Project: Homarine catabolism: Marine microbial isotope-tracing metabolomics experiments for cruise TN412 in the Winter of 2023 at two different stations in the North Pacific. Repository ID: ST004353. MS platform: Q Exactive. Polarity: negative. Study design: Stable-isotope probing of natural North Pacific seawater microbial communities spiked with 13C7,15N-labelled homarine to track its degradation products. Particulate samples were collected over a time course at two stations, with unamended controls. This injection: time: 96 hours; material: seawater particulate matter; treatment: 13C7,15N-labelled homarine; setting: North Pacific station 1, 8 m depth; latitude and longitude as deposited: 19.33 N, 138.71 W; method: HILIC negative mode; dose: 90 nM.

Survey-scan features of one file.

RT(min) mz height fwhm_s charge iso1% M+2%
23.59 199.062 5.2e4 19 - - -
23.59 108.027 4.9e4 5 - - -
23.59 188.046 4.6e4 7 - - -
23.59 192.041 4.6e4 29 - - -
23.61 308.906 4.7e4 17 - - -
23.61 68.024 4.5e4 20 - - -
23.62 158.046 4.9e4 9 - - -
23.67 184.938 4.6e4 9 - - -
23.68 61.017 1.3e5 28 - - -
23.68 174.974 6.7e4 16 - - -
23.68 207.052 5.1e4 17 - - -
23.68 152.983 4.9e4 60 - - -
23.70 264.922 5.9e4 7 - - -
23.72 94.979 3.7e5 31 - - -
23.72 198.956 8.6e4 25 - - -
23.72 205.159 7.4e4 25 - - -
23.73 102.055 6.1e4 24 - - -
23.73 157.011 4.8e4 10 - - -
23.75 135.038 5.2e4 32 - - -
23.75 117.045 4.8e4 40 - - -
23.76 100.985 4.2e5 9 - - -
23.78 257.921 7.6e4 7 - - -
23.78 120.971 5.4e4 35 - - -
23.78 322.919 5.0e4 17 - - -
23.78 156.908 4.5e4 10 - - -
23.81 172.976 1.9e5 40 - - -
23.81 310.904 6.5e4 9 - - -
23.82 61.002 1.2e5 4 - - -
23.82 277.918 6.8e4 13 - - -
23.84 173.977 5.9e4 34 - - -
23.84 249.423 4.9e4 7 - - -
23.85 102.988 5.9e4 56 - - -
23.85 264.928 4.5e4 12 - - -
23.87 248.922 8.7e4 16 - - -
23.87 268.919 6.8e4 7 - - -
23.87 330.900 5.3e4 9 - - -
23.88 238.949 1.4e5 27 - - -
23.88 249.921 5.8e4 6 - - -
23.88 321.902 4.8e4 6 - - -
23.88 269.419 4.7e4 6 - - -
23.90 137.035 4.4e5 27 - - -
23.90 100.003 2.3e5 18 - - -
23.90 210.059 8.8e4 33 - - -
23.90 304.921 8.1e4 18 - - -
23.90 117.019 7.7e4 14 - - -
23.90 209.068 7.0e4 11 - - -
23.90 133.059 5.7e4 31 - - -
23.90 196.072 5.6e4 15 - - -
23.90 220.084 5.6e4 7 - - -
23.90 80.013 5.3e4 10 - - -
23.90 128.046 5.1e4 24 - - -
23.90 142.061 5.0e4 8 - - -
23.90 84.044 5.0e4 29 - - -
23.90 185.046 5.0e4 33 - - -
23.90 90.019 4.9e4 18 - - -
23.90 195.052 4.8e4 21 - - -
23.92 119.024 3.9e5 28 - - -
23.92 184.007 7.4e4 25 - - -
23.92 189.041 5.8e4 18 - - -
23.92 174.030 5.8e4 16 - - -
23.92 207.088 5.6e4 30 - - -
23.93 91.021 2.0e5 71 - - -
23.93 101.060 1.8e5 123 - - -
23.93 214.081 1.3e5 28 - - -
23.93 259.920 1.1e5 14 - - -
23.93 301.905 7.2e4 10 - - -
23.93 354.887 6.7e4 4 - - -
23.95 292.906 1.3e5 12 - - -
23.95 365.884 6.3e4 9 - - -
23.95 493.839 4.7e4 5 - - -
23.96 345.888 1.3e5 13 - - -
23.98 167.057 7.7e4 13 - - -
23.98 115.029 6.4e4 9 - - -
23.98 154.025 5.9e4 20 - - -
23.98 153.041 5.1e4 8 - - -
23.98 188.046 5.1e4 16 - - -
23.99 61.002 1.7e5 6 - - -
23.99 504.834 1.4e5 11 - - -
23.99 557.817 1.1e5 5 - - -
23.99 99.055 6.2e4 29 - - -
23.99 158.046 5.0e4 19 - - -
23.99 88.039 5.0e4 6 - - -
24.02 159.067 2.0e5 62 - - -
24.02 188.057 9.4e4 13 - - -
24.02 122.024 8.3e4 8 - - -
24.02 176.057 7.1e4 5 - - -
24.02 207.052 6.0e4 10 - - -
24.02 112.998 5.7e4 24 - - -
24.02 99.007 5.6e4 9 - - -
24.02 130.014 4.7e4 11 - - -
24.04 156.942 2.8e5 14 - - -
24.04 127.050 2.6e5 24 - - -
24.04 94.004 2.2e5 13 - - -
24.04 116.024 1.9e5 30 - - -
24.04 87.019 1.6e5 16 - - -
24.04 69.016 1.4e5 16 - - -
24.04 127.014 1.4e5 9 - - -
24.04 85.028 1.3e5 24 - - -
24.04 71.013 1.3e5 18 - - -
24.04 117.020 1.2e5 10 - - -
24.04 109.003 1.1e5 9 - - -
24.04 163.051 9.3e4 9 - - -
24.04 139.014 9.2e4 27 - - -
24.04 80.916 9.1e4 20 - - -
24.04 217.073 8.3e4 10 - - -
24.04 190.062 8.0e4 17 - - -
24.04 123.030 7.9e4 9 - - -
24.04 92.013 7.2e4 21 - - -
24.04 108.044 6.3e4 8 - - -
24.04 93.045 6.2e4 37 - - -
24.04 129.055 5.9e4 19 - - -
24.04 96.032 4.9e4 21 - - -
24.05 61.017 3.1e5 18 - - -
24.05 160.062 8.0e4 15 - - -
24.07 313.903 1.4e5 8 - - -
24.07 61.998 1.3e5 23 - - -
24.07 61.004 9.3e4 11 - - -
24.07 180.077 8.9e4 8 - - -
24.08 114.985 1.4e5 11 - - -
24.08 590.803 1.2e5 10 - - -
24.08 142.040 7.7e4 10 - - -
24.08 89.023 7.6e4 24 - - -
24.10 378.874 4.1e5 14 - - -
24.10 100.039 1.6e5 36 - - -
24.10 101.023 1.2e5 35 - - -
24.10 132.019 1.1e5 11 - - -
24.10 147.030 9.3e4 16 - - -
24.11 182.955 2.8e5 16 - - -
24.11 328.879 2.0e5 10 - - -
24.11 147.067 1.7e5 49 - - -
24.11 417.856 1.6e5 10 - - -
24.13 177.078 1.7e5 26 - - -
24.13 262.908 1.6e5 10 - - -
24.13 115.039 1.4e5 15 - - -
24.14 151.062 2.0e5 19 - - -
24.14 115.050 1.3e5 9 - - -
24.14 144.056 1.3e5 14 - - -
24.14 251.920 1.2e5 8 - - -
24.16 239.930 2.8e5 9 - - -
24.16 458.859 2.1e5 15 - - -
24.16 135.055 2.0e5 20 - - -
24.16 311.892 1.8e5 6 - - -
24.16 226.054 1.7e5 14 - - -
24.16 344.878 1.5e5 9 - - -
24.16 138.019 1.4e5 10 - - -
24.17 549.818 3.8e5 6 - - -
24.17 516.831 3.4e5 16 - - -
24.17 189.078 2.7e5 22 - - -
24.17 376.881 1.8e5 10 - - -
24.17 162.030 1.7e5 9 - - -
24.17 419.867 1.2e5 9 - - -
24.17 190.073 1.1e5 17 - - -
24.19 674.778 3.4e5 7 - - -
24.19 390.871 3.3e5 16 - - -
24.19 397.860 1.8e5 11 - - -
24.19 172.062 1.8e5 8 - - -
24.19 165.041 1.3e5 15 - - -
24.21 157.051 2.3e5 30 - - -
24.21 364.874 1.8e5 8 - - -
24.21 291.896 1.8e5 10 - - -
24.22 61.001 4.7e5 23 - - -
24.22 304.404 4.1e5 28 - - -
24.22 524.831 3.3e5 23 - - -
24.22 191.057 2.0e5 26 - - -
24.22 96.056 2.0e5 12 - - -
24.24 443.354 3.7e5 17 - - -
24.24 410.867 3.6e5 10 - - -
24.24 93.033 2.9e5 50 - - -
24.24 205.073 2.3e5 10 - - -
24.24 147.030 2.2e5 7 - - -
24.24 203.057 2.1e5 6 - - -
24.24 116.034 1.8e5 16 - - -
24.24 128.034 1.3e5 27 - - -
24.25 337.390 4.1e5 19 - - -
24.25 727.761 3.4e5 10 - - -
24.25 168.041 2.4e5 24 - - -
24.25 177.041 2.2e5 13 - - -
24.25 137.054 1.6e5 11 - - -
24.27 569.315 3.1e5 8 - - -
24.27 176.046 3.0e5 16 - - -
24.27 149.035 2.6e5 16 - - -
24.27 193.073 2.3e5 20 - - -
24.27 151.050 2.3e5 15 - - -
24.27 101.023 2.1e5 18 - - -
24.27 101.035 2.0e5 30 - - -
24.27 122.024 1.9e5 9 - - -
24.28 697.110 1.8e5 6 - - -
24.30 349.884 3.0e5 10 - - -
24.31 496.836 2.7e5 14 - - -
24.33 84.008 4.4e5 15 - - -
24.33 135.030 3.5e5 13 - - -
24.33 112.039 3.0e5 14 - - -
24.33 154.061 2.8e5 16 - - -
24.33 155.045 2.6e5 17 - - -
24.33 87.008 2.5e5 24 - - -
24.33 237.932 2.4e5 9 - - -
24.33 79.029 2.4e5 8 - - -
24.33 104.024 2.3e5 14 - - -
24.33 155.964 1.9e5 8 - - -
24.34 129.030 2.1e5 19 - - -
24.36 602.803 3.7e5 25 - - -
24.36 315.402 3.7e5 25 - - -
24.36 768.082 3.1e5 12 - - -
24.36 626.128 2.5e5 9 - - -
24.37 704.106 4.4e5 5 - - -
24.37 61.017 4.4e5 30 - - -
24.37 811.762 4.4e5 14 - - -
24.37 788.090 3.3e5 9 - - -
24.37 450.843 2.9e5 11 - - -
24.37 708.270 2.8e5 23 - - -
24.37 261.918 2.4e5 11 - - -
24.37 243.919 2.3e5 17 - - -
24.39 277.925 4.1e5 23 - - -
24.39 101.988 3.7e5 22 - - -
24.39 792.744 3.2e5 23 - - -
24.39 557.842 2.3e5 16 - - -
24.40 462.868 4.5e5 28 - - -
24.40 135.019 3.9e5 12 - - -
24.40 897.706 3.7e5 23 - - -
24.40 515.851 3.5e5 23 - - -
24.40 684.109 3.4e5 17 - - -
24.40 761.253 3.3e5 13 - - -
24.40 150.962 3.0e5 34 - - -
24.42 689.450 4.2e5 12 - - -
24.42 485.854 2.2e5 17 - - -
24.42 375.376 2.1e5 9 - - -
24.43 789.740 4.3e5 9 - - -
24.43 177.947 3.2e5 27 - - -
24.43 168.972 1.9e5 17 - - -
24.45 792.243 4.7e5 22 - - -
24.45 697.108 4.2e5 5 - - -
24.45 377.902 3.1e5 13 - - -
24.45 85.028 1.9e5 5 - - -
24.46 652.817 4.5e5 21 - - -
24.46 822.753 4.3e5 13 - - -
24.46 115.075 4.1e5 18 - - -
24.46 676.111 3.8e5 16 - - -
24.46 496.337 3.7e5 32 - - -
24.46 747.789 3.3e5 7 - - -
24.46 343.897 3.1e5 26 - - -
24.46 61.115 2.5e5 48 - - -
24.46 128.034 2.2e5 8 - - -
24.46 417.895 2.1e5 5 - - -
24.46 143.107 2.1e5 5 - - -
24.48 110.024 4.6e5 49 - - -
24.48 508.837 4.5e5 26 - - -
24.48 845.226 4.1e5 19 - - -
24.48 402.885 4.0e5 18 - - -
24.48 473.860 3.5e5 17 - - -
24.48 190.943 3.1e5 37 - - -
24.48 795.413 2.5e5 19 - - -
24.48 213.073 2.5e5 14 - - -
24.49 746.754 4.7e5 20 - - -
24.49 769.771 4.5e5 21 - - -
24.49 864.718 4.5e5 18 - - -
24.49 704.107 4.1e5 5 - - -
24.49 833.741 4.1e5 17 - - -
24.49 126.030 4.0e5 24 - - -
24.49 171.960 3.8e5 22 - - -
24.49 655.787 3.6e5 29 - - -
24.49 124.971 2.3e5 36 - - -
24.49 646.792 2.1e5 12 - - -
24.49 750.264 1.9e5 6 - - -
24.51 758.783 4.7e5 15 - - -
24.51 754.417 4.6e5 8 - - -
24.51 782.075 3.9e5 20 - - -
24.51 682.125 3.8e5 13 - - -
24.51 825.060 3.3e5 12 - - -
24.51 516.832 3.2e5 14 - - -
24.51 710.117 3.2e5 16 - - -
24.51 496.836 3.0e5 15 - - -
24.51 507.334 3.0e5 7 - - -
24.51 668.786 2.7e5 9 - - -
24.52 183.983 4.0e5 17 - - -
24.52 732.762 3.5e5 14 - - -
24.52 443.355 3.4e5 15 - - -
24.52 727.782 3.4e5 13 - - -
24.52 845.725 3.3e5 14 - - -
24.52 154.061 2.8e5 32 - - -
24.52 803.070 2.3e5 5 - - -
24.54 602.305 4.3e5 18 - - -
24.54 789.780 3.8e5 19 - - -
24.54 357.386 3.5e5 41 - - -
24.54 89.013 3.1e5 49 - - -
24.54 128.980 2.5e5 13 - - -
24.54 115.014 2.5e5 30 - - -
24.54 155.964 1.8e5 9 - - -
24.55 468.856 4.1e5 24 - - -
24.55 767.750 4.0e5 8 - - -
24.55 549.319 3.2e5 32 - - -
24.57 674.776 4.0e5 16 - - -
24.57 61.017 3.1e5 5 - - -
24.57 102.989 2.8e5 29 - - -
24.57 727.760 2.3e5 6 - - -
24.57 311.892 2.0e5 11 - - -
24.58 390.372 4.2e5 19 - - -
24.58 357.885 3.3e5 9 - - -
24.58 123.970 3.1e5 36 - - -
24.60 337.390 4.1e5 7 - - -
24.60 410.368 3.9e5 37 - - -
24.60 304.902 3.1e5 5 - - -
24.60 100.039 2.4e5 46 - - -
24.61 123.055 4.4e5 37 - - -
24.61 463.351 2.9e5 10 2 87 -
24.61 87.008 2.7e5 27 - - -
24.61 569.315 2.2e5 11 - - -
24.61 292.912 1.5e5 8 - - -
24.61 450.842 1.5e5 5 - - -
24.63 621.794 4.2e5 14 - - -
24.63 72.008 4.0e5 36 - - -
24.63 112.003 3.1e5 25 - - -
24.63 101.035 3.0e5 7 - - -
24.63 102.019 2.7e5 52 - - -
24.63 222.915 1.5e5 17 - - -
24.64 85.040 2.5e5 24 - - -
24.66 524.831 3.4e5 13 - - -
24.66 76.003 3.3e5 50 - - -
24.66 337.889 2.8e5 5 - - -
24.66 239.930 1.8e5 9 - - -
24.66 101.023 1.6e5 22 - - -
24.67 304.404 3.1e5 7 - - -
24.67 390.871 2.3e5 12 - - -
24.69 87.044 3.2e5 27 - - -
24.69 101.060 2.2e5 27 - - -
24.69 458.859 1.9e5 6 - - -
24.69 157.123 1.5e5 23 - - -
24.69 354.892 1.3e5 6 - - -
24.71 138.019 1.3e5 20 - - -
24.71 451.853 1.2e5 8 - - -
24.71 284.906 1.0e5 7 - - -
24.71 345.888 8.3e4 13 - - -
24.72 116.034 1.6e5 25 - - -
24.72 115.039 1.5e5 25 - - -
24.72 136.014 1.5e5 19 - - -
24.72 226.054 1.3e5 19 - - -
24.72 262.908 1.2e5 11 - - -
24.72 215.074 1.2e5 17 - - -
24.74 206.937 1.1e5 11 - - -
24.75 111.055 3.8e5 18 - - -
24.75 182.955 2.5e5 18 - - -
24.75 157.051 2.1e5 23 - - -
24.75 121.029 1.8e5 21 - - -
24.75 61.002 1.8e5 8 - - -
24.75 96.056 1.5e5 20 - - -
24.77 100.003 3.8e5 28 - - -
24.77 135.019 2.9e5 9 - - -
24.77 71.013 1.6e5 20 - - -
24.77 214.081 1.2e5 11 - - -
24.77 83.032 8.3e4 13 - - -
24.77 158.046 7.8e4 6 - - -
24.77 144.029 7.6e4 16 - - -
24.77 557.817 6.8e4 8 - - -
24.78 120.019 3.9e5 49 - - -
24.78 112.003 2.1e5 15 - - -
24.78 143.045 1.6e5 23 - - -
24.80 484.838 1.3e5 4 - - -
24.80 398.870 9.2e4 7 - - -
24.80 66.017 5.7e4 13 - - -
24.80 161.035 5.4e4 7 - - -
24.80 196.935 4.6e4 6 - - -
24.81 259.920 6.8e4 9 - - -
24.81 122.071 5.7e4 10 - - -
24.81 239.923 4.6e4 8 - - -
24.83 126.019 1.9e5 24 - - -
24.83 112.998 6.1e4 16 - - -
24.83 129.055 5.1e4 16 - - -
24.85 80.000 6.0e4 17 - - -
24.85 124.003 4.9e4 10 - - -
24.87 83.993 5.1e4 8 - - -
24.88 158.008 2.2e5 24 - - -
24.88 129.091 1.0e5 22 - - -
24.88 141.001 6.4e4 13 - - -
24.88 171.138 4.8e4 7 - - -
24.90 92.049 1.2e5 21 - - -
24.90 102.055 1.0e5 21 - - -
24.90 83.000 9.2e4 16 - - -
24.90 344.876 5.3e4 4 - - -
24.90 125.046 4.8e4 6 - - -
24.91 82.016 5.3e4 10 - - -
24.96 123.019 4.2e5 4 - - -
24.96 100.003 3.3e5 11 - - -
